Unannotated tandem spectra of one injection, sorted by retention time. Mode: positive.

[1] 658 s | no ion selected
680.5508 3547, 681.4005 3896, 740.4944 9999, 741.5941 3918, 766.5715 9604, 767.6647 3471,
768.7162 4472, 770.6975 2571, 780.5865 1120, 788.5845 1318, 792.6667 423, 794.4604 531,
820.5856 1017, 842.8364 492, 844.9232 465

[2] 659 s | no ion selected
680.5347 3071, 681.7531 2771, 740.5668 4934, 766.6072 9999, 767.6081 3545, 768.6884 500,
788.7003 2232, 789.7540 847, 793.5833 547, 794.5943 3401, 795.5544 1891, 796.6667 445,
811.9167 765, 812.5833 1100

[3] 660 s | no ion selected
680.3791 3017, 681.5601 1828, 740.5916 2885, 766.4995 9999, 767.5459 8627, 768.3239 2507,
788.7500 452, 790.6667 781, 794.8821 781, 822.8363 752, 823.5833 687, 840.7166 1450

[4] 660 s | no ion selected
680.6327 6069, 681.6082 1955, 682.3333 406, 682.8359 1051, 740.8590 1159, 741.8087 2297,
764.8333 984, 766.5604 9999, 767.6408 3130, 768.5587 1483, 769.6667 1295, 792.2513 1875,
794.6469 9657, 795.5728 1830, 796.4210 1953, 813.5000 967, 817.6715 909, 849.8333 1197

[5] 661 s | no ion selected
681.7869 1487, 766.6674 9999, 782.5021 2024, 791.6673 5234, 814.5834 1198, 819.6156 416

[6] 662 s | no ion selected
680.5833 2342, 682.4280 4660, 741.3344 8969, 766.8334 2854, 767.5960 9999, 768.8338 5209,
780.5834 4077, 788.6955 2218, 792.7758 9828, 793.7500 491, 801.8381 3347, 813.5898 1231,
841.5000 4277

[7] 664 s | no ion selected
652.5994 817, 653.4495 9999, 654.4871 5014, 655.4949 2308, 656.6195 1162, 657.5002 709,
739.7501 1212, 778.3343 496, 814.6500 940

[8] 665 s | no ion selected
740.7500 6044, 741.7500 2272, 768.8334 9999

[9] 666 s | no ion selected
753.5834 1606, 765.5834 8446, 766.5710 9999, 768.4167 3989, 789.0000 1692, 792.8524 5746,
812.2513 5112, 820.5862 8749

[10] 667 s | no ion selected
740.8185 9999, 765.8334 846, 766.7182 5063, 768.4167 2805, 789.7604 3176, 794.8106 4502,
795.7507 3647

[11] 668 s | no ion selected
741.6667 535, 766.6326 9999, 767.4223 1926, 788.8334 2073, 816.2500 1429

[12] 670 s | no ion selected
740.7543 7983, 767.5834 8031, 769.5000 9999, 822.0000 3237, 822.6667 2639, 841.5000 5493

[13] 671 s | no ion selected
767.7505 9999

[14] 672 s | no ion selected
569.8333 1842, 681.7500 668, 788.3453 7582, 789.6667 3330, 795.7506 9999, 812.7034 1132

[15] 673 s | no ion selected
560.0874 4238, 562.1667 7338, 564.3003 6313, 568.9167 1087, 570.0895 6479, 571.1671 9999

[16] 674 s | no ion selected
740.5833 3298, 741.7554 6459, 752.8334 4519, 766.7908 9999, 781.6716 5761, 782.7520 7304,
788.5842 8866, 793.7500 2051

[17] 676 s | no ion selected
741.5834 2173, 751.9167 9999, 764.7551 8725, 766.6667 1504, 767.4167 1588

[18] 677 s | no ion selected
608.8333 9999, 740.7500 4453

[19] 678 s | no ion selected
696.7500 965, 738.4531 8188, 767.5859 9999

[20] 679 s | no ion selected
748.3334 1345, 766.6667 3691, 767.8334 5004, 996.7563 9999

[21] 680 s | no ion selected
400.5000 517, 403.6667 456, 405.3083 9999, 405.9185 2734, 406.7950 7099, 680.5846 2854,
766.5836 1805, 767.8337 1844, 788.7532 1335, 794.7500 1606, 798.8445 1688, 812.4170 3313,
813.5000 1774

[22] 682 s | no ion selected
740.8333 9999, 769.7500 3178

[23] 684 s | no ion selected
766.7348 9999, 784.8340 2357, 841.5834 4870

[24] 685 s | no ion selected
680.7968 7094, 768.4167 4314, 770.7500 9999

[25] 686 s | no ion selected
606.6667 551, 607.4167 492, 608.0020 3203, 608.6667 895, 610.1486 2878, 613.1273 9999,
613.9340 1514, 614.6010 3332

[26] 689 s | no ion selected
900.7500 3750, 902.5834 880, 904.5000 9999, 905.0834 4702

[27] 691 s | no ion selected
516.2505 9999

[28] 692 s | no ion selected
406.5536 9999, 408.0143 6284, 408.7500 584, 409.5838 1267

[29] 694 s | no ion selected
766.7257 3471, 767.9167 5043, 769.5834 1230, 839.9200 9999

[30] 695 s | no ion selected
740.6790 9999, 741.6667 576, 742.4167 1487

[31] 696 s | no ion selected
516.2488 2174, 737.5952 9999, 738.5974 3801, 739.6000 1041, 740.4753 1694, 766.7317 845

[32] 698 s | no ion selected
557.3456 9999, 559.0000 4480, 574.4167 3928

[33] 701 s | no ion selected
680.5481 9999, 681.4639 4004

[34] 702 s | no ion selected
869.6250 9999, 870.5000 1907, 875.0002 9032

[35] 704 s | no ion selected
438.1667 9999

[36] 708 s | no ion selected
548.1667 715, 548.6667 1049, 549.6169 9999, 550.5834 7275, 553.3358 1941, 554.3333 1781,
555.5065 2795, 556.4404 3899

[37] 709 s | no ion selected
901.7709 9999, 902.8334 751

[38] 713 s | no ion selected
842.9177 1905, 843.9038 3925, 844.5469 1078, 845.6558 3996, 846.4990 6606, 847.2500 693,
848.4032 9999, 849.5117 7245, 850.9167 1500

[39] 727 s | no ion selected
473.5262 9999, 474.5456 8383, 475.5146 5082, 476.0833 2522, 477.0117 2678, 478.1678 2079,
479.2300 5781, 480.4111 3022, 481.2614 979, 483.9370 6791, 484.4508 6972, 485.2522 1950,
485.9167 499, 486.8333 5781

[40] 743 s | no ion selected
782.5272 1482, 783.6008 930, 785.5262 1455, 787.3627 441, 788.4847 5122, 789.5464 4069,
790.6810 1394, 792.6831 812, 793.6494 3847, 794.5080 9999, 795.5055 1380, 799.5024 514,
812.7518 531

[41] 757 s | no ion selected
867.7237 1127, 868.2538 4004, 869.6089 9999, 870.9167 4772, 872.5000 1655, 874.5834 1494,
875.7500 948

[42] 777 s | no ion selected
998.7500 9999

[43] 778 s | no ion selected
403.8333 9999

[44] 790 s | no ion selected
974.5834 3571, 975.8356 9999

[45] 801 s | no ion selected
688.4225 9999, 689.4167 9501, 695.5000 892, 697.5002 5048

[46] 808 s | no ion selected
979.4180 9999

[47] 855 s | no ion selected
422.1699 1648, 423.0065 2140, 424.7491 1382, 426.1729 690, 427.5000 439, 428.7822 1352,
430.0486 2383, 431.1334 8886, 432.2516 9999, 433.2300 4253, 434.3117 2510, 435.1620 1327,
435.8860 1105, 436.7200 5244, 437.9672 4704, 439.4186 3615, 440.6522 5527

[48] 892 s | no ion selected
442.5551 9999, 443.4128 3034, 444.1663 4875, 444.9167 1106, 445.6270 1216, 446.3725 1039,
447.2500 2262, 447.8395 7079, 451.1683 4924, 452.9200 1156, 453.5000 682, 454.0660 9574,
455.0160 5473, 456.1052 8241, 456.7637 2480, 458.1755 3598, 460.3652 9750

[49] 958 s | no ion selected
542.5000 9999

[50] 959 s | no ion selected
421.8735 9999, 424.4953 9599, 425.1667 870, 426.3367 4436, 427.2567 9374, 428.1667 4653,
429.5000 487, 430.6064 6039, 432.1099 1304

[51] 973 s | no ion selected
482.9167 9999

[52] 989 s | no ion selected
408.5826 6205, 409.1965 5776, 409.9164 9999, 411.2855 2308, 412.0833 791, 412.5833 1499,
414.4972 6264

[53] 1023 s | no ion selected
591.0833 9999

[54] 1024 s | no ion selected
403.7526 747, 404.3550 774, 404.9181 1869, 405.9477 1535, 407.2354 1346, 408.1684 514,
409.0268 9999, 410.8431 1168, 412.1497 2571

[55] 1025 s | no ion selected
409.1126 1379, 409.9501 9042, 411.3210 9999, 412.3914 7382

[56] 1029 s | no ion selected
572.7502 6103, 573.6545 9999, 574.5031 4174, 576.5270 2263

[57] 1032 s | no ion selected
561.3870 9999, 562.4167 1315, 563.2034 4511

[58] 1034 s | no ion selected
430.8333 472, 432.3612 9999, 433.5000 1376, 476.6680 3654

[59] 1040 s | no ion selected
503.9147 5126, 504.5881 9999, 506.5000 3296, 508.0833 1997

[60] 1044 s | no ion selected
587.3947 4785, 588.6396 9999, 589.4952 1615, 590.3669 4489, 591.2500 954, 592.0037 1733,
593.1696 6630

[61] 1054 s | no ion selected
516.8464 9999, 517.4721 7763, 518.3333 903

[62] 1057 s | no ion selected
576.3005 9999, 578.0833 820

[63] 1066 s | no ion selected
404.0014 7509, 405.4167 446, 406.5455 5268, 407.4193 9999, 408.1687 4331

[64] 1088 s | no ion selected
750.5085 909, 751.5909 9999, 752.7142 2267, 753.5037 484, 755.4311 3447, 756.1674 890

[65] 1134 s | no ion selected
830.9283 1106, 831.6667 545, 832.7596 8251, 833.6752 9999, 834.8065 9511, 835.5825 2187,
836.0854 483, 837.0013 1937

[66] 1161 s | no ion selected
822.6088 9999, 823.5636 8022

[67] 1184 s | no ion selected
649.5000 4555, 650.4203 9999

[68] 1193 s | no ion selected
651.6671 6625, 654.3198 9999, 656.1785 1158, 657.5011 2152

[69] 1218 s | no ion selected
677.3855 9999, 678.7040 8940, 679.8341 7167

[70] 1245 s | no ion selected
613.4191 8310, 615.5837 9999, 631.5833 9203

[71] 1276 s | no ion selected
671.4218 9999, 672.3781 3357, 672.9216 740

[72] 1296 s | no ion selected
818.9175 9999, 832.6544 4321

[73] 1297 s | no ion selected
804.7076 1712, 805.8468 1103, 806.7008 847, 814.7433 972, 815.7374 1050, 816.7073 9999,
817.7922 2175, 818.7134 3183, 819.6787 807, 820.7618 848, 821.7326 908, 822.8199 414,
831.7059 838, 832.6662 2839, 834.5804 1346

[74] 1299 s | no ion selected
750.6904 9999, 751.7500 1783, 759.8294 3027, 760.6436 7612

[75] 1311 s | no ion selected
863.8374 5288, 864.8333 9999, 866.7500 527

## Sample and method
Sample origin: Mus musculus
Mass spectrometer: TSQ Altis
Preparation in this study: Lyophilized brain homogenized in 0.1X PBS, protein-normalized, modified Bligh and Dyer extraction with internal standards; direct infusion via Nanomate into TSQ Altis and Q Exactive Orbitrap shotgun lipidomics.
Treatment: control diet (OpenStandard Diet)
Material: cerebrum (brain)
Sample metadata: sample source: Cerebrum
Study: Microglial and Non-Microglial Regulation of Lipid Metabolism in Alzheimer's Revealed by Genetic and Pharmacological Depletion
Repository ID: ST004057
